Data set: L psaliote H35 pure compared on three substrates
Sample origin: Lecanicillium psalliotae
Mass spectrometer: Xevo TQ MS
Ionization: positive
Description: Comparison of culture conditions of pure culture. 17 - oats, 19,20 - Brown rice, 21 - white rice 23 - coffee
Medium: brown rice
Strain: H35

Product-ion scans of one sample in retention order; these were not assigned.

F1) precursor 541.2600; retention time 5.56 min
195.055(7%) | 251.117(28%) | 252.121(4%) | 269.128(3%) | 279.113(100%) | 280.115(18%) | 297.124(4%) | 348.171(68%) | 349.172(16%) | 350.179(2%) | 376.164(2%) | 423.298(3%) | 541.257(3%)

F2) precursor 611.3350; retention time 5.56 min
227.054(6%) | 245.067(2%) | 269.064(2%) | 285.065(3%) | 287.074(41%) | 288.075(4%) | 292.074(5%) | 329.040(3%) | 331.063(100%) | 332.067(12%) | 333.070(2%) | 333.214(2%) | 438.094(2%) | 507.292(3%) | 518.148(3%) | 567.311(17%) | 568.311(4%) | 578.171(3%)

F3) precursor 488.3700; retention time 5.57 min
156.100(10%) | 296.257(9%) | 342.261(15%) | 364.316(6%) | 382.330(17%) | 383.337(5%) | 410.326(21%) | 424.345(16%) | 428.336(55%) | 429.340(16%) | 438.316(5%) | 440.332(6%) | 442.352(25%) | 443.359(7%) | 452.338(8%) | 470.346(26%) | 471.356(7%) | 488.363(100%)

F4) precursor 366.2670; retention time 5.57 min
135.116(22%) | 158.078(30%) | 172.094(32%) | 252.124(19%) | 282.281(47%) | 302.282(21%) | 308.264(30%) | 320.259(25%) | 320.293(39%) | 324.157(20%) | 334.105(29%) | 336.286(58%) | 338.338(32%) | 339.085(20%) | 341.096(20%) | 348.287(100%) | 349.293(30%) | 350.340(26%)

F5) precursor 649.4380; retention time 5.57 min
480.165(24%) | 483.268(13%) | 492.145(12%) | 495.392(100%) | 496.393(48%) | 517.378(10%) | 536.217(26%) | 537.160(14%) | 605.217(18%) | 617.220(18%) | 631.359(14%) | 631.391(19%) | 632.345(15%) | 632.378(16%) | 633.232(18%) | 633.268(12%) | 633.359(23%) | 634.348(11%)

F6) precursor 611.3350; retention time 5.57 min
239.172(5%) | 267.176(6%) | 287.074(50%) | 288.068(6%) | 292.085(6%) | 318.080(6%) | 331.063(100%) | 332.067(8%) | 333.216(33%) | 334.219(15%) | 453.313(6%) | 456.377(5%) | 477.272(6%) | 512.145(12%) | 567.314(28%) | 579.176(5%) | 594.358(7%) | 595.295(7%)

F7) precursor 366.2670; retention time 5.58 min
157.104(41%) | 197.132(32%) | 228.102(34%) | 265.153(35%) | 305.196(33%) | 308.251(100%) | 316.210(63%) | 320.254(37%) | 324.061(40%) | 324.289(42%) | 335.242(37%) | 336.290(41%) | 337.297(37%) | 340.318(34%) | 348.296(83%) | 349.299(56%) | 350.339(48%) | 354.194(40%)

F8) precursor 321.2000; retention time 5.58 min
93.077(18%) | 123.080(38%) | 179.144(60%) | 196.129(13%) | 197.129(24%) | 225.066(19%) | 237.165(18%) | 239.060(16%) | 250.097(13%) | 265.180(100%) | 279.093(17%) | 279.245(14%) | 287.174(16%) | 293.186(14%) | 295.058(18%) | 303.170(14%) | 303.215(14%) | 304.237(14%)

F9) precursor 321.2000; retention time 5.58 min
105.067(20%) | 123.079(28%) | 173.135(16%) | 179.141(27%) | 195.050(16%) | 219.112(16%) | 235.143(17%) | 237.153(15%) | 252.064(16%) | 261.165(17%) | 265.180(100%) | 266.175(16%) | 278.247(17%) | 281.092(18%) | 289.199(19%) | 295.098(21%) | 303.158(18%) | 303.233(24%)

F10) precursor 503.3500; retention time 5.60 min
233.163(6%) | 247.180(10%) | 248.181(3%) | 413.316(53%) | 414.318(17%) | 415.318(3%) | 429.310(7%) | 430.315(6%) | 439.092(3%) | 443.310(4%) | 461.330(4%) | 463.275(4%) | 472.241(9%) | 485.339(9%) | 486.331(4%) | 486.350(3%) | 487.321(7%) | 503.345(100%)

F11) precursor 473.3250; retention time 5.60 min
226.119(36%) | 282.175(52%) | 282.196(22%) | 283.189(22%) | 337.271(40%) | 339.202(20%) | 388.139(25%) | 389.207(23%) | 432.264(24%) | 433.305(100%) | 434.302(22%) | 441.267(43%) | 441.309(93%) | 454.363(92%) | 455.184(84%) | 455.304(20%) | 455.367(42%) | 457.308(23%)

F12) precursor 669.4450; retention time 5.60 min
135.044(36%) | 274.107(27%) | 336.247(35%) | 338.267(53%) | 342.259(32%) | 366.257(27%) | 384.268(54%) | 410.289(27%) | 608.341(25%) | 615.363(46%) | 633.377(94%) | 634.373(55%) | 640.732(36%) | 650.371(24%) | 651.372(100%) | 651.396(25%) | 652.375(34%) | 669.441(61%)

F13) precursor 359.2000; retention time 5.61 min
174.115(10%) | 181.157(8%) | 187.074(12%) | 189.128(10%) | 206.151(7%) | 233.151(10%) | 244.199(13%) | 245.202(12%) | 247.182(11%) | 263.150(7%) | 285.184(8%) | 287.082(100%) | 288.084(40%) | 288.183(17%) | 299.172(7%) | 305.085(16%) | 315.074(48%) | 327.199(14%)

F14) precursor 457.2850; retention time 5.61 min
261.151(9%) | 283.172(14%) | 287.146(6%) | 295.170(7%) | 301.188(8%) | 317.169(7%) | 337.273(19%) | 338.280(9%) | 399.295(10%) | 415.299(9%) | 427.293(33%) | 439.275(13%) | 440.281(7%) | 440.305(9%) | 440.349(6%) | 441.300(7%) | 443.289(73%) | 457.292(100%)

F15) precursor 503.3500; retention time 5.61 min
112.049(4%) | 247.180(11%) | 390.140(7%) | 399.301(6%) | 413.316(69%) | 414.318(17%) | 419.278(5%) | 429.313(16%) | 431.326(6%) | 432.327(3%) | 461.268(4%) | 461.336(8%) | 462.338(3%) | 463.282(3%) | 485.333(8%) | 486.335(5%) | 487.313(7%) | 503.347(100%)

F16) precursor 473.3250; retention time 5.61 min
215.105(9%) | 282.181(17%) | 329.244(8%) | 337.219(10%) | 337.271(15%) | 359.214(10%) | 427.290(11%) | 433.303(18%) | 434.313(12%) | 441.255(16%) | 441.304(21%) | 454.362(24%) | 455.275(31%) | 455.305(10%) | 455.366(21%) | 456.313(11%) | 457.301(26%) | 473.331(100%)

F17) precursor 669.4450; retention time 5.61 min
140.071(24%) | 364.199(21%) | 410.164(20%) | 436.154(23%) | 449.170(25%) | 528.177(44%) | 609.144(21%) | 620.324(20%) | 637.224(26%) | 640.341(20%) | 650.228(43%) | 650.528(43%) | 651.242(33%) | 651.392(22%) | 653.369(22%) | 653.443(22%) | 654.245(24%) | 669.449(100%)

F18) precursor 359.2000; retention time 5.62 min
174.113(10%) | 195.120(8%) | 217.119(10%) | 244.191(9%) | 245.197(34%) | 246.206(8%) | 247.179(14%) | 261.161(10%) | 277.198(12%) | 287.080(100%) | 288.081(17%) | 288.184(10%) | 301.157(8%) | 305.086(8%) | 315.076(30%) | 318.057(8%) | 329.222(33%) | 344.124(10%)

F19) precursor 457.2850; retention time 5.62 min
81.070(8%) | 165.166(8%) | 243.137(7%) | 315.232(8%) | 337.274(9%) | 386.361(8%) | 397.308(12%) | 403.275(7%) | 413.252(9%) | 415.322(8%) | 427.295(100%) | 428.303(14%) | 439.286(31%) | 440.309(14%) | 441.235(9%) | 441.308(16%) | 442.323(9%) | 443.294(68%)

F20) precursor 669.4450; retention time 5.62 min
86.098(43%) | 306.107(55%) | 364.198(72%) | 398.177(39%) | 452.154(40%) | 486.185(45%) | 527.264(41%) | 540.333(39%) | 552.190(40%) | 580.149(51%) | 598.188(46%) | 607.325(37%) | 639.285(53%) | 650.234(75%) | 651.271(48%) | 652.371(36%) | 653.219(37%) | 669.444(100%)

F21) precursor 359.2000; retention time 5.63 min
174.115(56%) | 221.137(27%) | 244.192(43%) | 245.118(23%) | 245.199(100%) | 246.206(30%) | 247.168(24%) | 247.183(29%) | 287.081(70%) | 287.183(25%) | 289.202(26%) | 301.157(29%) | 314.132(23%) | 315.082(33%) | 317.180(25%) | 329.222(85%) | 333.219(94%) | 341.185(32%)

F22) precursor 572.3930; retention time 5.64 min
279.116(17%) | 316.170(16%) | 320.163(19%) | 350.241(12%) | 353.308(12%) | 413.149(12%) | 413.214(10%) | 414.148(14%) | 415.235(27%) | 445.296(100%) | 446.298(22%) | 456.225(14%) | 461.207(19%) | 540.330(14%) | 547.362(15%) | 553.267(11%) | 555.314(15%) | 556.321(15%)

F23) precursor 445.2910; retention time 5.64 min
156.972(6%) | 188.130(8%) | 192.092(10%) | 236.144(10%) | 236.155(11%) | 249.141(5%) | 263.175(47%) | 368.352(7%) | 385.236(6%) | 386.265(5%) | 386.357(5%) | 427.296(40%) | 428.301(15%) | 428.340(14%) | 429.334(11%) | 430.224(7%) | 430.283(6%) | 445.295(100%)

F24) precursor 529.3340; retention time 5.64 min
300.159(29%) | 310.141(26%) | 346.128(50%) | 396.220(30%) | 408.174(27%) | 420.148(38%) | 420.171(71%) | 427.289(48%) | 436.203(31%) | 446.198(73%) | 455.287(61%) | 456.283(27%) | 457.303(100%) | 458.309(32%) | 464.207(41%) | 485.338(46%) | 513.249(28%) | 514.269(37%)

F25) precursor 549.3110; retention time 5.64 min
95.048(25%) | 137.060(20%) | 184.071(31%) | 274.142(25%) | 328.153(15%) | 354.206(16%) | 420.206(21%) | 429.312(16%) | 437.230(15%) | 438.229(14%) | 457.306(100%) | 458.308(37%) | 464.204(59%) | 514.254(16%) | 531.282(22%) | 531.359(17%) | 532.268(15%) | 533.267(21%)

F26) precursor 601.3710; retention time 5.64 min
229.158(74%) | 265.253(49%) | 291.106(39%) | 313.202(38%) | 354.143(44%) | 379.277(40%) | 385.290(50%) | 456.185(44%) | 472.207(39%) | 541.290(41%) | 543.369(42%) | 560.289(69%) | 571.282(38%) | 583.275(55%) | 583.304(40%) | 583.341(93%) | 584.338(100%) | 585.315(38%)

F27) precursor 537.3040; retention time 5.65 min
166.086(29%) | 180.102(29%) | 279.102(29%) | 284.162(40%) | 327.172(36%) | 355.165(34%) | 409.100(28%) | 426.190(37%) | 426.222(32%) | 452.205(49%) | 494.208(30%) | 495.270(71%) | 496.195(39%) | 497.284(80%) | 499.300(29%) | 519.286(79%) | 520.270(37%) | 537.308(100%)

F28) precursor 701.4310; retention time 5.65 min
184.075(9%) | 393.125(11%) | 393.316(90%) | 394.318(35%) | 528.369(100%) | 529.364(16%) | 529.383(19%) | 539.304(10%) | 540.334(8%) | 557.247(20%) | 561.196(10%) | 570.139(8%) | 646.377(13%) | 653.294(9%) | 659.256(13%) | 682.443(10%) | 699.470(9%) | 701.434(27%)

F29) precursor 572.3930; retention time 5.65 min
319.097(12%) | 338.108(21%) | 363.198(14%) | 415.174(16%) | 442.227(14%) | 445.296(25%) | 457.239(16%) | 461.192(16%) | 463.743(18%) | 513.351(16%) | 515.362(14%) | 529.338(26%) | 530.341(33%) | 545.334(13%) | 547.348(100%) | 553.264(12%) | 554.259(19%) | 557.332(26%)

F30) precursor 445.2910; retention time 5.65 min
128.106(68%) | 188.131(78%) | 236.147(63%) | 261.169(37%) | 368.357(41%) | 369.359(45%) | 371.238(38%) | 386.367(72%) | 402.283(51%) | 403.276(48%) | 404.286(72%) | 405.271(42%) | 419.235(35%) | 426.174(37%) | 427.288(56%) | 428.371(100%) | 429.214(36%) | 431.292(36%)
